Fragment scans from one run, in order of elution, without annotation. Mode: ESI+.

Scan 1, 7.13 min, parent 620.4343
strong (>30%): 233.1903 620.4435
medium (5-30%): 89.0539 147.0780 175.0920 209.1142 276.9054 286.9525 321.2466 349.9741 491.2917 573.7891 603.4158 618.4252

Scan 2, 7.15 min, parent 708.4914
strong (>30%): 708.4910
medium (5-30%): 87.0408 121.0648 133.0957 147.0744 177.1072 223.0112 233.1921 234.1941 261.2357 267.0799 688.4478 691.4743 692.4595

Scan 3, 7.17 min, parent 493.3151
strong (>30%): 493.3199
medium (5-30%): 158.9646 228.9749 229.1491 277.2221 288.9259 318.9970 321.1822 331.1720 341.0648 383.2887 395.1935 397.9382 447.1061

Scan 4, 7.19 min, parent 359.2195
strong (>30%): 359.2220
medium (5-30%): 174.0746 202.8652 202.9531 218.8714 244.9592 265.0340 271.8862 293.9187 294.9695 314.1762 323.0109 357.1930 357.2724

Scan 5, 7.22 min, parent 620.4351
strong (>30%): 603.4156 620.4431
medium (5-30%): 87.0420 89.0553 131.0762 133.0813 171.1176 177.1101 209.1140 216.9831 238.0249 358.8992 493.9901 534.4445

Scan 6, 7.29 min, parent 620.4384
strong (>30%): 620.4420
medium (5-30%): 89.0558 133.0831 135.0812 158.9590 177.1064 234.1958 278.2183 321.2391 442.9295 484.0109 491.2847 603.4294 604.4219

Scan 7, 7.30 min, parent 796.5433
strong (>30%): 796.5428
medium (5-30%): 116.0338 149.0750 165.0887 166.0828 184.0748 211.1122 212.0426 233.1967 255.1599 277.2302 375.2079 779.5247 780.5048

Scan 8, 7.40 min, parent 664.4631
strong (>30%): 647.4397 664.4701
medium (5-30%): 89.0596 133.0831 149.0923 166.0922 177.1059 209.1153 233.1899 235.1932 277.2188 366.9576 415.6835 648.4560

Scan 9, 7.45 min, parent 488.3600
strong (>30%): 133.0823 471.3319 488.3629
medium (5-30%): 89.0561 137.0560 149.0945 165.0927 221.1351 226.9560 233.1892 277.2143 354.7812 359.2090 486.2566

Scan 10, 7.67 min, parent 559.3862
strong (>30%): 133.0836 177.1105 233.1890 277.2169 447.2656 559.3896
medium (5-30%): 89.0566 121.0644 165.0890 209.1155 221.1393 278.2219 448.2582 538.7845

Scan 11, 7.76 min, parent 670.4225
strong (>30%): 670.4251
medium (5-30%): 667.4789
weak (<5%): 171.0645 199.0927 232.0905 245.1127 347.1664 375.1991 392.1996 435.2081 587.1575 597.3329 624.4005 650.4185

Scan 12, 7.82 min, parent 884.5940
strong (>30%): 884.5969
medium (5-30%): 89.0558 108.0717 121.0512 133.0533 133.0807 233.1908 259.2092 275.2059 277.2055 421.1578 521.8130 792.6563 867.5780

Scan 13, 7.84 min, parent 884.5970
strong (>30%): 884.5910
medium (5-30%): 89.0561 133.0822 147.0637 166.9380 207.1403 233.1889 277.2158 278.2179 354.0605 392.8087 584.8312 694.8586 868.5709

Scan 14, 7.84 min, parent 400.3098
strong (>30%): 133.0845 271.1563 272.1534 383.2790
medium (5-30%): 77.0270 87.0365 92.0534 121.0607 150.0655 165.0811 322.2415 359.9118 384.2805 400.3086

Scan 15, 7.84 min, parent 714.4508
strong (>30%): 714.4466
weak (<5%): 148.0795 171.0558 234.1979 235.2001 287.1462 303.1481 333.1540 375.1814 463.2524 641.3589 642.3470 711.5029 712.5665

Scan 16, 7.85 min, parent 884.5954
strong (>30%): 884.5961
medium (5-30%): 89.0569 133.0859 233.1932 277.2186 569.3188 867.5869
weak (<5%): 119.0787 135.0799 205.1648 283.1712 512.1638 762.4901 883.0908

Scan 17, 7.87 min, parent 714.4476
strong (>30%): 714.4481
medium (5-30%): 710.4872
weak (<5%): 133.0818 166.0902 183.0921 200.1015 234.1931 243.1196 279.2263 287.1454 711.5026 712.3644 712.4131 712.4914

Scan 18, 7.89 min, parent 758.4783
strong (>30%): 758.4753
medium (5-30%): 234.1939
weak (<5%): 193.1287 246.1053 259.1175 287.1615 303.1439 435.1899 499.3085 523.2650 685.3831 708.0974 755.4466 755.5403

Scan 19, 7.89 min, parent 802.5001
strong (>30%): 802.5062
medium (5-30%): 524.2625 551.3029 798.5547
weak (<5%): 89.0556 127.0330 133.0941 199.0938 201.0911 212.9530 257.1441 683.0511 706.9641 768.7383

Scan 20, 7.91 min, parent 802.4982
strong (>30%): 802.4997
medium (5-30%): 306.1339 782.5181 798.5452 799.5681
weak (<5%): 212.9228 218.0953 232.1002 268.9078 326.8333 479.2474 641.6763 799.5393 799.6332

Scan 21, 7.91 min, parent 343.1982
strong (>30%): 343.1973
medium (5-30%): 147.0412 207.0491 233.1008 250.9010 257.2357 279.0043 284.9779 302.0551 303.9543 321.1201 321.1796 327.1994 331.2205

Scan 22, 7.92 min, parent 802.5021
strong (>30%): 802.5016
medium (5-30%): 798.5554 799.5491
weak (<5%): 322.2528 331.1664 335.1955 362.1335 463.2507 480.2468 567.2668 567.3029 782.5153 799.6458 800.5367

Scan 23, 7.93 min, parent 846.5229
strong (>30%): 807.9977 846.5253
medium (5-30%): 155.0640 167.0522 171.0612 188.0536 245.9394 403.2367 463.2461 507.2816 588.6410 620.8487 842.5572 843.5703

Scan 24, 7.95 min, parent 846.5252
strong (>30%): 807.9979 842.5782 846.5314
medium (5-30%): 143.0940 234.1958 259.1149 301.1591 438.8698 451.9487 479.2431 595.3245 758.0838 808.9833 843.5665

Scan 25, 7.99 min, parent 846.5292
strong (>30%): 846.5242
medium (5-30%): 103.0527 655.1133 761.1514 808.0008 825.5615 842.5721 843.5079 843.5701
weak (<5%): 89.0546 136.9145 317.9458 747.6724 844.5610

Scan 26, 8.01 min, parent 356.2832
strong (>30%): 165.0875 227.1291
medium (5-30%): 75.0058 80.9438 89.0558 147.0800 153.1184 228.1309 278.9106 291.1922 307.2298 313.3217 314.3123 331.3037

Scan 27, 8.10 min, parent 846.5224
strong (>30%): 846.5279
medium (5-30%): 89.0539 133.0821 246.9207 331.1942 332.1805 360.1975 435.1959 487.0138 561.7877 773.4340 808.0084 842.5784 843.3433

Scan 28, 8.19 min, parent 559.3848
strong (>30%): 89.0561 165.0924 233.1873 277.2199 447.2655 559.3893
medium (5-30%): 99.0782 133.0852 177.1133 239.1486 278.2132 321.2485 448.2632 449.2602

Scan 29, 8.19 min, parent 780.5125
strong (>30%): 780.5105
medium (5-30%): 121.0589 133.0837 147.0801 178.1068 233.1895 234.1848 239.1490 277.2120 316.9457 321.2384 366.9190 411.3100 465.0554

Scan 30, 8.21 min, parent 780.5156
strong (>30%): 780.5108
medium (5-30%): 89.0528 121.0627 159.1146 177.1124 233.1896 234.1937 277.2152 278.2175 423.7973 453.3601 483.7198 679.5875 735.4973

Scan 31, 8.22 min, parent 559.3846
strong (>30%): 133.0836 177.1187 233.1918 447.2624 559.3902
medium (5-30%): 89.0551 149.0915 199.1287 209.1171 221.1365 259.2003 277.2150 321.2420 365.2758

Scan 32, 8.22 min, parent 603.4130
strong (>30%): 89.0559 133.0833 177.1118 277.2184 491.2930 603.4152
medium (5-30%): 107.0600 121.0609 150.0624 178.1109 191.1024 278.2142 491.2611 526.8837

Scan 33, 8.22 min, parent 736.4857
strong (>30%): 736.4844
medium (5-30%): 119.0518 121.0642 133.0843 177.1093 233.1894 259.2130 277.2152
weak (<5%): 89.0718 165.0810 237.1242 297.1566 347.6888 733.4438

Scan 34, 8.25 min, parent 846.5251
strong (>30%): 846.5344
medium (5-30%): 150.0629 171.0598 218.0754 234.1927 315.1835 421.2031 463.2507 500.9605 773.4421 807.9816 809.0102 825.5559 842.5879

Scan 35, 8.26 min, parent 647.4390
strong (>30%): 87.0414 89.0552 133.0824 177.1109 221.1361 233.1855 277.2162 278.2200 647.4468
medium (5-30%): 165.0915 175.0959 233.2235 234.1941 310.1461

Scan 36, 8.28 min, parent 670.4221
strong (>30%): 670.4209
medium (5-30%): 435.2228 463.2488 667.4644
weak (<5%): 155.0670 188.0645 199.0923 214.1194 220.0732 233.2020 243.1170 263.1022 621.9531 667.3710

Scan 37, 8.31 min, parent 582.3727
strong (>30%): 582.3707
weak (<5%): 155.0790 156.0759 165.0840 166.0905 216.0957 260.1196 287.1340 330.8473 331.1735 347.1848 385.8895 469.2420 522.2752

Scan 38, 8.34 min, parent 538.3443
strong (>30%): 538.3434
medium (5-30%): 507.5109
weak (<5%): 164.9410 171.0722 177.0850 199.1025 215.0920 238.1139 243.1262 287.1559 303.1422 359.1461 434.9822 475.2879

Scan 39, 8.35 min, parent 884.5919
strong (>30%): 277.2162 884.5942
medium (5-30%): 89.0540 90.0627 113.0553 133.0809 147.0775 177.1138 207.1411 233.1859 559.8434 622.9006 815.4361 867.5577

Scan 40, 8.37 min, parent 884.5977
strong (>30%): 884.5929
medium (5-30%): 118.0924 133.0827 147.0773 165.0883 181.0096 191.1153 209.1138 233.1111 233.1888 277.2097 347.1684 435.2125 868.5580

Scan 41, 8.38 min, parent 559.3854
strong (>30%): 121.0602 133.0847 259.2010 277.2168 447.2606 559.3885
medium (5-30%): 89.0539 107.0716 131.0684 177.1129 209.1198 233.1880 403.2330 448.2621

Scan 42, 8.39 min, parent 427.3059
strong (>30%): 315.1796
medium (5-30%): 90.0591 121.0637 133.0832 163.1104 166.0954 196.8608 209.1168 251.0798 271.1531 277.2279 299.9479 302.0962 360.8733

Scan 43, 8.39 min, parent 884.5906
strong (>30%): 233.1896 884.5875
medium (5-30%): 115.0319 121.0647 133.0811 151.0977 245.1196 277.2221 284.9023 681.5450 761.4119 794.4359 868.5436 868.5931

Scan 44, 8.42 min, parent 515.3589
strong (>30%): 89.0561 133.0829 165.0909 177.1137 277.2169 359.2135 403.2324 471.3315 515.3645
medium (5-30%): 147.0808 233.1897 278.2220 321.2415 404.2426

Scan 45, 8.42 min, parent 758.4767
strong (>30%): 758.4803
weak (<5%): 227.1314 234.1987 248.9624 312.0680 348.1594 391.1958 404.9849 479.2570 523.4930 737.5108 742.8137 754.5229 755.5302

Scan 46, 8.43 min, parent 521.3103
strong (>30%): 521.3116
medium (5-30%): 107.0668 168.1019 177.1105 199.0619 263.0019 276.1505 444.1717 447.6695 498.4664 507.4990 509.8635 518.3229 518.3811

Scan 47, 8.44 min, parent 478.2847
strong (>30%): 478.2866
medium (5-30%): 121.0615 122.0670 133.0827 175.0987 177.1109 215.1259 235.0083 336.1819 346.9445 411.2395 467.2921 475.7650 476.3056

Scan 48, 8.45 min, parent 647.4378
strong (>30%): 233.1870 647.4436
medium (5-30%): 89.0556 117.0681 121.0614 165.0893 177.1105 221.1411 255.1553 265.1660 277.2160 321.2484 322.2436 535.3129

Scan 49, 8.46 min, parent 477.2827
strong (>30%): 477.2874
medium (5-30%): 111.0029 133.0828 197.1098 198.9798 243.1151 283.1783 386.9792 411.2412 411.7376 445.2962 465.2609 474.3454 475.2737

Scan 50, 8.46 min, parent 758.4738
strong (>30%): 758.4764
medium (5-30%): 199.0892 243.1175 754.5159
weak (<5%): 113.1320 136.0824 155.0708 171.0612 215.0849 259.1191 419.2229 523.2734 755.5164 756.4868

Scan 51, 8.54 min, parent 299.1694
strong (>30%): 299.1692
medium (5-30%): 89.0555 133.0455 161.1349 172.1577 173.9455 177.1611 206.0130 214.0103 252.9833 257.0903 260.9655 283.1779 285.0312

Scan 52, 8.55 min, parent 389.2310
strong (>30%): 389.2303
medium (5-30%): 371.2401 387.2237 387.7209
weak (<5%): 138.9109 167.0184 211.9224 220.9159 248.8654 276.9976 312.9129 342.9774 347.0291 354.2204

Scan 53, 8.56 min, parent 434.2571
strong (>30%): 434.2606
medium (5-30%): 85.0959 169.0166 177.1084 254.1382 262.1106 321.1324 330.8725 334.0414 367.9824 415.2514 423.7631 431.7527 432.2802

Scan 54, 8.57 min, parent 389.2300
strong (>30%): 389.2256
medium (5-30%): 93.0630 222.9436 288.9352 300.0860 387.2212 387.2548 387.7246
weak (<5%): 90.9751 98.9736 133.0830 167.0514 187.0739 257.0678

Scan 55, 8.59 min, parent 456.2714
strong (>30%): 277.2164 453.7606 456.2714
medium (5-30%): 89.0557 113.1255 133.0850 165.0927 194.9249 276.1535 282.1792 390.2144 433.2679 435.2486 453.2497

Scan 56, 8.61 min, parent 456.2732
strong (>30%): 456.2708
medium (5-30%): 80.0507 89.0566 144.0800 233.0748 244.9195 255.0938 271.1657 296.8521 326.9554 389.2210 395.9858 437.2372 445.2825

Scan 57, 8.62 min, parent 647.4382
strong (>30%): 89.0553 133.0846 207.1414 277.2139 536.3253 647.4471
medium (5-30%): 165.0867 177.1100 232.1781 233.1869 265.1655 303.2280 491.2930 535.3176

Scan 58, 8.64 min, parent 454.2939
strong (>30%): 177.1095 451.2964
medium (5-30%): 188.1019 197.1048 199.0791 203.0637 230.1492 233.1832 248.1234 254.1436 326.2117 406.8229 445.7859 452.2956

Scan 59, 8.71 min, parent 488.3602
strong (>30%): 89.0542 471.3344 472.3383 488.3641
medium (5-30%): 121.0634 133.0830 165.0899 177.1088 209.1202 233.1888 271.1513 277.2184 278.2156 359.2090

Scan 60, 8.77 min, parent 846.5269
strong (>30%): 807.9919 842.5684 846.5300
medium (5-30%): 89.0570 171.0777 219.0726 234.1978 246.1094 251.0763 338.9059 611.3192 773.4339 808.8267 825.5350

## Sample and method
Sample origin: Citrus sinensis
Instrument: maXis 4G
Study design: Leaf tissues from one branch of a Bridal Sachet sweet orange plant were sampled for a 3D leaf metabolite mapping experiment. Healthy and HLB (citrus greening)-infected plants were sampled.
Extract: ethanol (100%)
Material: leaf
Dataset: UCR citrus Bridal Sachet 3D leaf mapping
